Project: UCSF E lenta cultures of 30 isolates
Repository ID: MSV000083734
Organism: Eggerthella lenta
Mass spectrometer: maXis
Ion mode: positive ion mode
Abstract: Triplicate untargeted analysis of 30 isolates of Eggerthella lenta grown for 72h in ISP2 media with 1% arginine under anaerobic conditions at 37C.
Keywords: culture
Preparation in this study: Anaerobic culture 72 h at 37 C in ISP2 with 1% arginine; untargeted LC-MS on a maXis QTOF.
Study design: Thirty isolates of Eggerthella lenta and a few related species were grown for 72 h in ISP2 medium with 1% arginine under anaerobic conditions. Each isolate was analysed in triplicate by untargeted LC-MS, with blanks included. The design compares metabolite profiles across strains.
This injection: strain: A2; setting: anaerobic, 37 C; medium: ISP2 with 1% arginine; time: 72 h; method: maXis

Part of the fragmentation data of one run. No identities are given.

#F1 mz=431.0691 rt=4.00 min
121.1049 8
197.0786 10
263.0510 13
296.9128 13
314.9282 7
326.9650 44
327.9675 7
344.9769 100
345.9750 22
346.9773 24
415.0367 59
416.0343 19
417.0363 27
429.2867 82

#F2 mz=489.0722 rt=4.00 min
158.0636 4
168.1810 5
177.0968 5
181.0880 5
186.0827 5
223.0626 4
261.0616 5
263.0502 5
264.0626 6
380.0732 4
417.0379 8
486.1077 4
487.1143 16
489.0713 100

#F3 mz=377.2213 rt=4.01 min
143.0901 36
148.9975 27
157.0180 34
215.0329 27
292.2043 37
296.9729 41
297.0311 36
315.0587 27
344.9784 57
346.9736 34
356.9970 31
359.0300 73
375.1450 78
377.2241 100

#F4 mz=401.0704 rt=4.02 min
95.0890 4
137.0566 5
150.0914 4
155.0708 4
158.9961 4
251.1285 4
263.1299 4
274.1018 4
284.0006 4
314.1699 4
327.1540 4
378.0470 4
399.2446 5
401.0692 100

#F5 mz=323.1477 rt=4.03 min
148.9958 6
178.9652 7
251.1262 6
262.9939 11
268.9822 8
278.9742 6
279.0219 20
283.0415 7
285.0089 22
286.0134 7
297.0327 22
315.0416 21
321.1670 6
323.1469 100

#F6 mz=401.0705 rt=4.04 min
123.0841 9
137.0531 9
189.9731 8
213.1088 7
214.9814 7
220.0752 7
255.1081 7
289.1316 7
294.1471 8
321.0959 11
341.1288 10
365.2224 8
399.1979 18
401.0692 100

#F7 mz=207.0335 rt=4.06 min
84.9606 9
110.9741 7
118.9987 9
125.9894 13
133.0133 7
134.0125 6
143.9940 7
162.9713 8
176.9832 7
188.9762 10
191.0007 75
192.0011 8
192.9967 12
207.0340 100

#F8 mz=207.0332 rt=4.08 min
116.0047 6
118.9973 9
133.9877 7
144.0003 7
151.0282 10
152.0241 8
185.0974 6
189.0228 6
190.0244 6
191.0023 75
191.0688 10
192.0040 19
194.9989 8
207.0326 100

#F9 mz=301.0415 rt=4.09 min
178.9655 19
179.9655 9
192.9801 12
222.9362 27
240.9480 19
250.9688 44
266.9997 35
268.0015 13
268.9802 49
269.9785 18
270.9806 9
278.9739 14
285.0101 100
286.0127 18

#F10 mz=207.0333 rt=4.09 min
84.9592 24
115.0031 9
116.0007 8
125.9870 17
133.0203 12
134.0130 9
137.0096 13
160.9537 9
177.0831 8
191.0004 71
192.0012 26
193.0004 10
196.9795 10
207.0322 100

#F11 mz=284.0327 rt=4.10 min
178.9638 36
179.9634 9
192.9816 10
206.9951 11
222.9383 32
225.0056 10
240.9464 19
250.9702 53
267.0008 94
268.0020 19
268.9815 100
269.9786 22
270.9815 9
278.9752 14

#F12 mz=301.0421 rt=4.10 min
178.9653 29
192.9788 9
206.9971 8
222.9386 14
240.9470 15
250.9692 39
251.9695 10
267.0018 35
268.9790 58
269.9793 18
278.9750 14
285.0104 100
286.0117 22
287.0099 22

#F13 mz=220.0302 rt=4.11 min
115.0043 4
118.9984 5
133.0130 7
151.0240 5
160.9531 4
162.9702 5
164.9856 5
175.9737 3
180.9803 5
189.0229 7
191.0014 81
194.9939 3
207.0331 100
209.0124 52

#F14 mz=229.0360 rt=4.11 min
75.0261 18
123.0872 14
145.9507 14
162.9737 23
169.9970 26
171.0382 14
179.0066 22
180.9844 50
188.0103 28
189.0005 27
189.9877 20
197.0121 100
206.0185 65
218.0304 23

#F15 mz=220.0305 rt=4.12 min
118.9990 8
133.0132 6
151.0245 5
162.9718 17
164.9472 4
164.9877 9
175.9776 4
178.9672 6
180.9812 6
189.0226 14
191.0012 100
196.9752 11
207.0339 96
209.0120 69

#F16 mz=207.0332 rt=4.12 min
84.9599 33
133.0153 43
144.0447 18
145.0524 20
151.0239 32
153.0040 20
160.9523 19
163.9683 34
164.9728 17
191.0023 99
192.0029 17
194.9955 13
197.0108 17
207.0334 100

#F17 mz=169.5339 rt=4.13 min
92.0200 21
114.9614 18
116.0529 19
123.0757 20
138.0228 22
141.0207 19
147.0908 21
149.0188 38
149.0487 43
158.0244 100
159.0040 19
159.0226 19
161.1007 26
167.0360 22

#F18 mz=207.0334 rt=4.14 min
84.9596 6
119.0341 6
125.9845 7
133.1021 6
151.0240 21
163.1260 7
164.9900 9
176.9865 8
178.9699 6
191.0041 48
192.0046 14
193.0001 14
203.0611 6
207.0330 100

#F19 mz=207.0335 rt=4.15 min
84.9602 10
119.0004 17
147.0790 7
151.0251 9
160.0388 7
164.9506 7
176.0607 7
180.9825 11
188.9674 11
189.0214 9
191.0025 100
191.9981 18
196.9759 9
207.0343 74

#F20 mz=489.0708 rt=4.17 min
123.0819 3
214.1689 3
224.1120 4
275.0991 2
335.0759 3
371.2101 3
416.0183 3
417.0354 5
418.0204 2
434.0718 3
443.0294 3
486.1125 6
487.1113 4
489.0730 100

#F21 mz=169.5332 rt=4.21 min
75.0249 16
81.0697 11
114.9532 16
117.0724 12
123.0826 21
138.0430 12
140.0151 12
146.0459 12
149.0285 22
153.1304 11
158.0281 100
158.1415 14
163.0279 29
167.0300 57

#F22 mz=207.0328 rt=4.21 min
75.0255 8
81.9650 7
84.9597 11
109.0316 10
109.0653 11
125.9857 7
138.0088 7
178.9970 17
181.9796 9
191.0023 55
191.9962 19
192.9867 12
204.0516 8
207.0312 100

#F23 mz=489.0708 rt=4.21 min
131.0731 2
158.0270 2
172.0927 2
222.0978 2
250.0774 2
297.0401 2
301.1024 2
317.0204 2
328.9644 2
332.0301 2
350.0442 2
384.9069 2
486.1040 2
489.0740 100

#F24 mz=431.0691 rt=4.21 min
91.0577 31
207.0367 10
296.9164 16
314.9311 12
326.9666 83
327.9669 18
329.9541 7
344.9781 100
345.9745 32
346.9738 20
400.0069 7
415.0370 79
416.0389 20
417.0410 15

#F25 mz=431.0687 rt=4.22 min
91.0580 22
147.0662 4
225.0419 4
296.9165 5
326.9661 44
327.9683 16
328.9624 11
344.9774 100
345.9780 35
346.9743 22
415.0380 86
416.0377 34
417.0360 17
418.0387 7

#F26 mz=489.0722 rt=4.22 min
123.0407 2
157.0227 1
170.1826 1
256.9651 1
261.1106 1
271.0319 1
291.1023 1
346.9798 1
417.0312 3
433.0721 1
466.0297 1
487.1108 3
487.2340 1
489.0714 100

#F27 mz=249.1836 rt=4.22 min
99.0446 17
147.1237 14
156.0959 13
164.0458 13
167.0509 10
171.1148 12
178.9965 15
188.9694 11
207.1291 9
210.9902 16
225.0506 12
239.0724 10
241.0287 10
249.1859 100

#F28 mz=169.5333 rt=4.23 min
75.0246 33
85.0246 18
111.0417 16
117.0363 17
122.0301 32
123.0806 19
127.0752 18
127.9845 17
128.9856 21
139.0384 19
151.1062 18
158.0252 100
159.0144 21
167.0318 17

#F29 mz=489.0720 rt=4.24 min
97.0653 4
99.0428 3
100.1132 2
123.0803 2
187.0252 2
227.0475 2
227.1112 2
340.9673 2
375.2129 2
418.0348 2
466.2186 2
486.1133 4
487.2610 2
489.0716 100

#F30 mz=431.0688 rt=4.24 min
91.0568 7
123.0802 7
296.9175 8
314.9511 7
326.9645 41
327.9630 12
328.9563 7
344.9755 100
345.9782 31
346.9795 12
363.0037 8
415.0361 39
416.0370 30
417.0384 14

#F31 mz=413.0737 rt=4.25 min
81.0696 1
224.0275 1
225.0281 1
355.0727 1
357.0605 1
358.0623 1
359.0604 1
411.0929 1
411.1974 1
413.0736 100

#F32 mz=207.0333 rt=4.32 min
84.9617 26
85.0338 12
117.0469 13
125.9853 28
166.9265 12
173.0050 13
178.9627 12
182.9579 15
189.0301 13
189.0744 13
191.0004 100
192.0005 17
196.9715 12
207.0334 96

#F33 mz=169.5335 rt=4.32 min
91.0569 17
111.0415 14
114.9512 29
129.9773 13
141.0050 15
143.0379 15
149.0178 14
151.0252 14
151.0414 16
151.0779 23
158.0261 100
159.0282 15
166.0129 20
167.0308 55

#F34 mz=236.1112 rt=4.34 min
75.0251 10
115.0524 8
147.0644 13
151.0259 10
178.0287 9
188.1033 11
206.9820 12
215.0253 12
216.0275 14
224.0291 100
225.0013 11
225.0341 41
233.0392 18
236.1100 54

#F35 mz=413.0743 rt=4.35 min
123.0413 1
224.0255 1
358.0727 1
411.0938 2
413.0746 100

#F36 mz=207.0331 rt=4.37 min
86.9717 7
118.9959 9
126.1610 7
139.0066 8
151.0279 14
164.1196 7
164.9846 12
168.0172 7
169.0351 12
186.0798 7
191.0023 100
192.0060 13
195.9956 9
207.0322 45

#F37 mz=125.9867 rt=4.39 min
83.0136 7
84.9601 100
98.0616 11
107.0622 11
109.0638 9
111.0487 9
111.0825 3
112.9448 5
117.9603 9
125.9870 13

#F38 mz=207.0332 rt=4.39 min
112.9905 13
118.9958 19
121.0147 11
125.9882 23
138.9647 14
147.0588 11
149.0197 12
151.0237 19
154.0051 15
181.9398 15
190.8194 15
191.0005 68
192.0086 27
207.0322 100

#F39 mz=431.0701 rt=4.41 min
91.0572 8
149.0449 14
296.9180 15
324.9891 10
326.9680 30
327.9681 11
344.9778 100
345.9828 23
346.9751 13
347.9758 9
399.0041 12
415.0384 66
416.0390 22
417.0373 8

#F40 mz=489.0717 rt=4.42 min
95.0855 2
115.0097 3
131.0247 2
139.0056 3
142.9989 3
160.9393 2
197.0813 4
262.0309 2
391.9158 2
419.0620 3
471.0647 3
487.1169 4
487.3320 6
489.0733 100

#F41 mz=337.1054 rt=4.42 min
81.0724 6
99.0812 5
123.0423 5
139.0743 6
148.0877 5
178.9992 6
200.1688 5
224.2322 5
228.0624 6
249.9787 5
282.8507 5
299.0334 5
335.2192 7
337.1051 100

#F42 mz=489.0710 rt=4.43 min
109.0640 2
115.0038 2
127.0519 2
177.1009 2
238.0306 2
238.0856 2
246.9382 2
297.1404 2
346.1518 3
353.1971 2
361.0345 2
486.1083 3
487.1118 3
489.0714 100

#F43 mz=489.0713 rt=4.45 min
97.0708 7
98.9795 6
123.0398 7
184.0012 9
204.0583 6
210.0943 6
259.0611 5
279.0211 6
316.1782 5
318.1109 6
447.0507 6
486.1083 6
486.1357 7
489.0712 100

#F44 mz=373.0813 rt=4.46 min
190.9978 23
207.0319 73
223.0689 50
225.0442 67
237.1517 17
248.9916 54
266.9971 22
281.0578 26
283.0321 26
299.0497 27
326.0638 19
355.0707 100
356.0708 30
371.0478 19

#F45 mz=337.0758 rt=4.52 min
191.0019 7
207.0336 8
225.0434 7
248.9897 9
265.0216 13
266.9994 8
281.0522 25
282.0515 7
283.0321 12
297.0848 10
299.0627 56
300.0632 15
301.0608 6
337.0761 100

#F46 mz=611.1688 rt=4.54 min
207.0330 57
223.0646 53
225.0439 66
248.9885 18
250.9677 21
267.0003 52
281.0505 30
285.0105 42
299.0637 29
355.0708 100
356.0707 29
357.0690 19
371.1024 78
372.1040 26

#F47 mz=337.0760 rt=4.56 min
186.0307 4
187.0297 5
195.0334 4
196.0347 4
207.0336 3
223.0658 8
225.0437 6
281.0511 8
283.0373 3
297.0847 3
299.0623 21
300.0644 6
301.0621 3
337.0763 100

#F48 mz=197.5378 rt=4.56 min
75.0258 35
114.9517 15
130.9838 14
132.9626 8
133.0141 8
148.9943 8
149.0447 6
151.0245 7
177.0252 11
186.0294 100
187.0281 13
188.9737 7
195.0353 84
196.0301 15

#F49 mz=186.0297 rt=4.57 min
75.0253 24
113.1016 4
114.9534 10
130.9839 22
132.9645 15
133.0155 18
148.9961 4
149.0459 6
151.0231 7
158.9747 5
169.0044 5
174.9510 4
177.0235 15
186.0299 100

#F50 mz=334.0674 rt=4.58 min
186.0304 41
187.0276 14
188.9713 22
191.0017 23
195.0356 34
206.9818 15
207.0327 47
209.0143 12
223.0646 100
224.0669 19
225.0438 73
226.0463 15
243.0037 13
299.0640 28

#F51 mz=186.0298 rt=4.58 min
75.0260 44
114.9524 22
130.9841 7
132.9662 11
133.0119 10
148.9937 11
149.0482 13
150.9746 6
151.0243 10
167.0079 5
168.9876 6
169.0131 10
177.0260 25
186.0309 100

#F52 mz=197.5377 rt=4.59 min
75.0270 10
114.9535 6
130.9851 4
148.9958 3
151.0260 4
177.0251 14
178.0241 3
186.0299 100
187.0286 16
188.0257 3
188.9708 3
195.0344 79
196.0328 19

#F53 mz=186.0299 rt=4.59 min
75.0268 28
107.0882 5
114.9532 28
130.9828 20
132.9632 11
133.0121 16
134.9826 5
148.9950 16
149.0410 8
150.9743 6
151.0311 5
154.0181 5
168.9863 5
186.0289 100

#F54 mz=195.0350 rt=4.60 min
75.0260 24
114.9521 40
130.9868 15
132.9629 12
133.0134 9
148.9957 12
151.0267 14
169.0119 9
169.0372 8
177.0221 41
186.0308 91
188.9705 8
191.0021 10
195.0356 100

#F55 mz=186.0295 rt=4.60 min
75.0262 13
114.9531 13
132.9606 6
133.0123 5
143.9649 2
148.9930 2
150.9758 3
151.0238 4
152.0788 2
168.0619 2
168.9877 3
177.0238 9
178.0224 7
186.0298 100

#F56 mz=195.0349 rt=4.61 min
75.0275 22
114.9527 19
130.9834 18
132.9631 13
133.0142 18
135.0449 10
148.9960 12
151.0302 10
167.0551 9
186.0308 44
187.0224 6
188.0088 6
188.9691 26
195.0363 100

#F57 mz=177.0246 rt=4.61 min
75.0245 65
76.0242 55
91.0565 36
114.9518 51
115.9491 27
132.9647 59
133.0174 50
151.0236 100
172.9383 28

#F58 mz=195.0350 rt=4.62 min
75.0261 45
114.9534 37
130.9833 50
132.9637 17
135.0441 15
148.9952 21
149.0455 20
169.0075 14
172.9420 16
177.0230 19
186.0309 100
188.0087 13
188.9675 26
195.0369 78

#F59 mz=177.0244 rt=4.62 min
75.0261 91
76.0263 38
93.0370 45
114.9522 53
130.9828 52
132.9638 40
135.0062 31
148.9961 93
149.0467 33
149.1063 30
151.1228 41
168.9827 63
169.0092 53
177.0233 100

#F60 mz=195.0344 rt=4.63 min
75.0241 33
85.9400 10
114.9524 48
130.9851 17
133.0122 42
135.0447 18
148.9921 11
152.0300 11
158.0233 10
167.0656 9
179.0021 13
186.0305 92
188.9734 49
195.0338 100
